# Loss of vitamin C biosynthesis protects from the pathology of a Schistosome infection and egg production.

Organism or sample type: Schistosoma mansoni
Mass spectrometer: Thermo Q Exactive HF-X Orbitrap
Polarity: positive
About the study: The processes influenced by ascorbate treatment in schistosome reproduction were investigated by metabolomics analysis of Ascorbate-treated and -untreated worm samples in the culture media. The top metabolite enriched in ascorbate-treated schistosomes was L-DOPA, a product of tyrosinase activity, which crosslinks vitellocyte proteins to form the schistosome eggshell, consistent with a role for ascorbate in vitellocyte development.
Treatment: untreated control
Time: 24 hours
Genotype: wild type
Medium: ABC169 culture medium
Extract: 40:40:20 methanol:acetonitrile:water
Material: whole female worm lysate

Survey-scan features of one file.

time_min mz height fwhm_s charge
13.62 107.060 6.5e4 21 -
13.62 359.027 6.2e4 49 -
13.62 94.065 6.0e4 5 -
13.62 156.990 4.8e4 13 -
13.62 220.966 3.8e4 15 -
13.64 118.084 1.2e5 18 -
13.64 313.175 6.3e4 35 -
13.64 433.329 4.6e4 23 -
13.66 374.902 2.4e5 77 -
13.66 136.021 1.9e5 46 -
13.66 391.910 7.1e4 87 -
13.66 299.060 6.8e4 18 -
13.66 211.107 6.5e4 36 -
13.66 72.044 6.5e4 42 -
13.66 91.058 5.5e4 12 -
13.66 155.154 5.5e4 13 -
13.66 188.092 5.2e4 15 -
13.66 167.081 5.2e4 18 -
13.66 420.318 3.7e4 7 -
13.66 406.850 3.7e4 9 -
13.68 264.011 1.9e5 112 -
13.68 465.142 9.9e4 44 -
13.68 145.097 8.4e4 18 -
13.68 698.252 7.9e4 43 -
13.68 209.153 4.3e4 13 -
13.68 241.154 3.7e4 6 -
13.70 225.405 9.2e4 30 -
13.70 367.910 9.0e4 61 -
13.70 127.050 8.7e4 57 -
13.70 148.096 6.5e4 6 -
13.72 293.987 9.0e4 37 -
13.72 156.072 6.9e4 10 -
13.72 121.064 5.6e4 9 -
13.72 105.074 4.9e4 10 -
13.72 428.035 4.7e4 7 -
13.74 265.007 5.3e4 17 -
13.74 96.922 4.5e4 27 -
13.74 503.376 3.6e4 14 -
13.76 199.107 4.2e4 9 -
13.76 153.064 3.4e4 9 -
13.76 156.082 3.4e4 8 -
13.77 183.061 7.6e4 53 -
13.77 151.096 4.6e4 15 -
13.79 390.876 1.6e5 104 -
13.79 212.101 1.2e5 22 -
13.79 88.021 1.1e5 17 -
13.79 156.080 9.1e4 18 -
13.79 167.048 7.6e4 23 -
13.79 122.084 7.0e4 12 -
13.79 382.043 6.4e4 24 -
13.79 169.097 5.8e4 16 -
13.81 257.932 2.6e5 14 -
13.81 262.887 8.6e4 9 -
13.83 198.000 2.6e5 94 -
13.85 256.983 9.1e4 42 -
13.85 170.095 4.9e4 18 -
13.87 462.145 1.2e6 168 -
13.87 240.011 2.2e5 94 -
13.87 95.085 7.9e4 69 -
13.87 915.458 7.4e4 8 -
13.87 438.840 6.8e4 23 -
13.87 166.051 4.8e4 28 -
13.87 250.037 4.2e4 14 -
13.87 453.878 3.7e4 12 -
13.89 118.083 1.7e5 16 -
13.89 158.081 8.1e4 40 -
13.89 391.283 7.3e4 37 -
13.89 94.065 5.4e4 44 -
13.89 236.148 3.8e4 16 -
13.91 185.092 7.6e4 52 -
13.91 300.470 4.8e4 65 -
13.93 101.071 9.8e4 58 -
13.93 333.168 9.7e4 35 -
13.93 452.320 4.1e4 7 -
13.95 252.144 1.0e5 35 -
13.95 87.091 7.9e4 38 -
13.95 145.133 6.6e4 15 -
13.95 270.147 6.4e4 22 -
13.95 81.033 6.2e4 14 -
13.95 418.892 5.8e4 12 -
13.97 239.148 7.9e4 39 -
13.97 212.037 6.6e4 43 -
13.97 331.044 6.5e4 55 -
13.97 91.058 4.2e4 12 -
13.99 121.064 8.8e4 30 -
13.99 186.075 6.7e4 14 -
13.99 87.044 6.2e4 37 -
13.99 95.043 4.4e4 23 -
13.99 178.035 3.8e4 12 -
14.01 128.081 1.5e5 14 -
14.01 208.169 1.3e5 25 -
14.01 212.088 1.1e5 14 -
14.01 317.933 7.3e4 52 -
14.01 228.063 6.7e4 14 -
14.01 147.084 6.1e4 12 -
14.01 1029.638 5.0e4 14 -
14.02 106.086 3.7e5 96 -
14.02 109.076 2.0e5 40 -
14.02 193.133 7.7e4 60 -
14.02 155.081 6.9e4 20 -
14.02 204.086 5.4e4 30 -
14.02 129.073 5.1e4 12 -
14.02 235.080 5.0e4 9 -
14.04 111.055 5.4e5 118 -
14.04 405.198 1.2e5 24 -
14.04 393.946 7.2e4 45 -
14.04 122.106 6.9e4 42 -
14.04 82.052 5.0e4 9 -
14.04 95.077 4.6e4 22 -
14.06 239.105 3.9e5 5 -
14.06 430.087 1.9e5 12 -
14.06 132.065 1.7e5 32 -
14.06 148.060 1.4e5 43 -
14.06 119.083 1.4e5 6 -
14.06 221.016 1.3e5 16 -
14.06 112.050 9.8e4 76 -
14.06 75.100 9.0e4 59 -
14.06 145.008 8.8e4 31 -
14.06 139.050 8.1e4 42 -
14.06 117.102 8.1e4 40 -
14.06 130.159 8.0e4 38 -
14.06 199.038 7.8e4 18 -
14.06 258.021 7.8e4 25 -
14.06 699.253 5.2e4 14 -
14.06 388.252 4.9e4 14 -
14.06 230.247 3.8e4 20 -
14.08 314.145 7.2e4 36 -
14.08 122.056 6.7e4 45 -
14.08 151.096 6.7e4 13 -
14.08 145.097 6.6e4 17 -
14.08 204.994 6.4e4 24 -
14.08 202.180 6.0e4 22 -
14.08 190.049 4.6e4 10 -
14.08 454.813 4.1e4 15 -
14.08 252.048 4.1e4 13 -
14.10 297.081 6.2e4 35 -
14.12 74.096 2.4e6 30 -
14.12 226.179 2.0e5 30 -
14.12 212.098 1.8e5 8 -
14.12 82.065 1.2e5 20 -
14.12 200.128 9.0e4 34 -
14.12 421.172 7.9e4 42 -
14.12 148.096 6.7e4 42 -
14.12 94.045 6.4e4 10 -
14.12 352.970 4.9e4 12 -
14.12 284.221 4.9e4 9 -
14.12 156.990 4.6e4 12 -
14.12 100.039 4.5e4 6 -
14.14 222.000 6.2e5 95 -
14.14 227.060 5.4e5 96 -
14.14 131.081 1.9e5 68 -
14.14 143.039 1.3e5 28 -
14.14 339.969 9.2e4 29 -
14.14 340.949 7.6e4 88 -
14.14 94.929 7.2e4 51 -
14.16 298.943 2.4e5 85 -
14.16 110.060 1.9e5 60 -
14.16 194.081 9.3e4 28 -
14.16 138.054 9.2e4 55 -
14.16 156.112 8.7e4 22 -
14.16 279.092 8.4e4 72 -
14.16 197.016 7.9e4 15 -
14.16 216.122 7.4e4 23 -
14.16 236.148 6.9e4 15 -
14.16 624.234 5.6e4 12 -
14.16 132.121 4.7e4 13 -
14.16 540.331 4.1e4 14 -
14.16 158.153 3.5e4 9 -
14.18 156.080 1.1e5 13 -
14.18 314.917 9.8e4 89 -
14.18 433.330 5.8e4 21 -
14.18 418.891 5.0e4 15 -
14.18 186.075 4.1e4 22 -
14.20 212.101 1.3e5 27 -
14.20 283.174 5.4e4 12 -
14.22 113.090 1.1e5 42 -
14.22 141.065 9.4e4 24 -
14.22 178.086 5.4e4 17 -
14.22 235.080 5.2e4 10 -
14.22 817.714 4.3e4 8 -
14.24 84.081 1.1e6 28 -
14.24 124.087 2.1e5 21 -
14.24 155.154 5.3e4 24 -
14.24 699.255 5.0e4 8 -
14.24 129.073 4.0e4 18 -
14.26 204.044 1.0e6 96 -
14.26 144.023 2.3e5 77 -
14.26 203.060 2.2e5 57 -
14.26 194.153 1.2e5 17 -
14.26 156.079 1.2e5 16 -
14.26 189.073 1.0e5 20 -
14.26 213.123 8.5e4 22 -
14.26 109.101 7.7e4 20 -
14.26 265.007 6.4e4 7 -
14.26 105.074 5.8e4 12 -
14.26 375.901 4.7e4 17 -
14.26 151.096 4.4e4 8 -
14.28 162.034 4.8e5 80 -
14.28 257.967 8.5e4 28 -
14.28 154.044 6.0e4 29 -
14.28 161.050 5.9e4 15 -
14.28 299.061 5.6e4 15 -
14.28 173.092 3.7e4 8 -
14.28 77.825 3.5e4 13 -
14.29 463.145 3.7e5 168 -
14.29 147.076 3.4e5 40 -
14.29 375.936 2.1e5 103 -
14.29 248.058 9.8e4 15 -
14.29 114.073 8.2e4 25 -
14.29 74.060 8.0e4 8 -
14.29 359.027 7.8e4 17 -
14.29 194.081 5.8e4 14 -
14.29 167.081 5.7e4 13 -
14.29 228.231 5.5e4 22 -
14.31 239.094 1.7e5 62 -
14.31 307.017 8.6e4 18 -
14.31 136.075 8.3e4 42 -
14.31 692.221 7.6e4 9 -
14.31 370.981 4.1e4 13 -
14.31 297.081 3.7e4 6 -
14.31 186.081 3.6e4 9 -
14.33 281.967 1.9e5 103 -
14.35 351.936 1.9e5 66 -
14.35 118.089 1.7e5 17 -
14.35 239.027 9.2e4 24 -
14.35 317.933 7.6e4 13 -
14.35 228.063 5.3e4 12 -
14.35 536.859 5.1e4 6 -
14.35 117.066 3.8e4 12 -
14.37 429.087 4.7e5 77 -
14.37 431.084 1.3e5 29 -
14.37 334.960 7.4e4 42 -
14.37 198.097 7.3e4 16 -
14.37 438.840 5.7e4 14 -
14.37 246.133 4.7e4 12 -
14.37 120.080 4.6e4 16 -
14.37 572.825 4.5e4 8 -
14.39 445.118 1.2e6 77 -
14.39 91.054 4.4e5 275 -
14.39 402.178 3.2e5 112 -
14.39 114.066 1.9e5 39 -
14.39 468.853 1.7e5 94 -
14.39 225.405 1.0e5 26 -
14.39 448.116 9.0e4 12 -
14.39 133.060 7.2e4 44 -
14.39 209.153 6.1e4 8 -
14.39 211.107 6.1e4 22 -
14.39 313.174 5.4e4 18 -
14.39 496.866 5.0e4 10 -
14.39 188.070 4.9e4 6 -
14.41 97.039 2.1e5 49 -
14.41 89.079 1.1e5 52 -
14.41 81.070 7.3e4 87 -
14.41 87.055 6.6e4 16 -
14.41 155.081 5.6e4 12 -
14.41 170.096 5.0e4 18 -
14.43 146.081 1.1e6 38 -
14.43 106.050 4.0e5 40 -
14.43 369.121 1.3e5 50 -
14.43 150.058 9.9e4 31 -
14.43 81.033 9.9e4 7 -
14.43 70.066 9.5e4 23 -
14.43 136.086 8.9e4 12 -
14.43 118.065 8.3e4 8 -
14.43 698.252 6.6e4 12 -
14.43 167.081 5.4e4 6 -
14.43 199.107 5.1e4 14 -
14.43 188.091 5.1e4 16 -
14.43 624.234 4.8e4 8 -
14.43 388.127 4.2e4 8 -
14.43 257.932 3.9e4 10 -
14.45 268.103 6.5e5 190 -
14.45 111.044 1.4e5 18 -
14.45 185.050 1.4e5 10 -
14.45 346.981 8.9e4 74 -
14.45 202.107 7.8e4 20 -
14.45 185.092 7.0e4 12 -
14.45 180.086 6.9e4 18 -
14.45 204.994 6.7e4 14 -
14.45 148.039 5.2e4 10 -
14.45 316.950 3.9e4 12 -
14.47 275.977 2.2e5 85 -
14.47 129.065 1.6e5 99 -
14.47 365.206 6.7e4 55 -
14.47 137.065 5.9e4 8 -
14.47 157.097 5.5e4 12 -
14.47 72.044 4.7e4 15 -
14.49 157.169 1.2e5 22 -
14.49 164.091 7.1e4 64 -
14.49 143.081 6.6e4 29 -
14.49 216.011 5.9e4 8 -
14.49 145.133 5.1e4 7 -
14.49 180.044 4.1e4 7 -
14.68 300.472 1.8e3 15 -
14.68 77.847 9.4e2 8 -
14.75 77.881 1.4e3 30 -
14.84 77.824 1.2e3 24 -
14.86 77.869 1.2e3 11 -
15.00 77.824 1.4e3 13 -
15.09 300.472 1.8e3 11 -
15.31 77.813 1.2e3 43 -
15.38 77.881 1.2e3 23 -
15.40 225.402 2.9e3 20 -
15.45 77.869 1.5e3 13 -
15.67 77.848 1.1e3 22 -
15.81 225.404 3.6e3 9 -
16.21 77.847 9.5e2 12 -
16.62 300.470 1.7e3 40 -
16.62 77.825 1.7e3 35 -
16.64 225.408 2.8e3 39 -
16.71 77.813 1.2e3 43 -
16.80 77.869 1.2e3 26 -
16.82 77.881 1.5e3 80 -
16.98 77.846 1.3e3 16 -
17.13 225.405 4.5e3 74 -
17.20 77.812 1.5e3 39 -
17.36 77.880 1.4e3 42 -
17.47 225.406 4.2e3 46 -
17.74 77.812 1.1e3 18 -
17.76 77.868 1.1e3 19 -
17.85 89.503 7.7e2 8 -
18.01 77.845 1.1e3 54 -
18.12 225.407 4.1e3 8 -
18.12 77.879 1.2e3 44 -
18.28 77.811 1.2e3 19 -
18.39 77.868 1.4e3 35 -
18.59 77.868 1.2e3 28 -
18.80 77.812 1.0e3 13 -
18.86 77.846 1.4e3 19 -
19.06 77.823 1.4e3 34 -
19.24 77.811 1.0e3 15 -
19.58 77.810 1.2e3 47 -
19.72 77.822 1.4e3 49 -
19.78 77.879 1.2e3 82 -
19.81 300.470 1.9e3 113 -
19.83 225.409 2.9e3 20 -
19.87 77.821 1.4e3 19 -
19.90 225.405 3.9e3 9 -
20.28 77.877 1.1e3 54 -
20.30 300.471 2.0e3 43 -
20.52 77.842 1.1e3 40 -
20.64 225.407 4.1e3 36 -
20.66 300.470 1.8e3 50 -
20.91 77.809 1.2e3 42 -
20.97 225.405 4.0e3 59 -
21.04 77.866 1.3e3 123 -
21.22 77.865 1.2e3 11 -
21.27 300.471 1.9e3 36 -
21.40 225.407 3.4e3 35 -
21.54 77.865 1.3e3 11 -
21.67 77.809 1.2e3 90 -
21.76 300.470 1.8e3 77 -
21.78 77.877 8.7e2 7 -
21.83 77.843 1.0e3 26 -
21.96 77.865 1.6e3 98 -
22.64 77.841 1.2e3 9 -
22.86 77.841 1.1e3 19 -
22.88 77.819 9.3e2 11 -
23.11 77.820 1.4e3 171 -
23.27 100.338 9.5e2 11 -
23.29 225.403 4.0e3 100 -
23.36 300.470 2.0e3 132 -
23.36 77.874 1.4e3 59 -
23.45 77.862 1.4e3 32 -
23.45 77.806 1.2e3 30 -
23.47 225.400 4.0e3 35 -
23.58 225.402 2.5e3 5 -
23.94 77.816 1.3e3 24 -
24.01 124.087 4.5e3 12 -
24.14 225.400 4.0e3 12 -
24.14 77.806 1.0e3 16 -
24.28 300.470 2.0e3 16 -
24.57 300.470 1.6e3 27 -
24.57 77.863 1.4e3 62 -
24.59 77.818 1.2e3 39 -
24.64 225.400 4.1e3 35 -
24.84 77.818 1.2e3 27 -
24.86 77.841 1.0e3 16 -
25.02 77.807 1.3e3 46 -
25.20 77.874 1.7e3 39 -
25.22 300.470 1.9e3 90 -
25.42 77.807 1.3e3 31 -
25.49 77.864 1.2e3 27 -
25.53 77.819 1.6e3 24 -
25.67 225.398 4.0e3 22 -
25.67 77.875 1.4e3 19 -
25.69 77.864 1.4e3 32 -
25.89 225.400 4.2e3 85 -
26.01 77.819 1.3e3 35 -
26.07 300.470 1.9e3 59 -
26.07 77.875 1.1e3 23 -
26.12 77.807 1.2e3 24 -
26.39 77.819 1.2e3 7 -
26.50 77.819 1.3e3 18 -
26.66 223.063 1.5e3 15 -
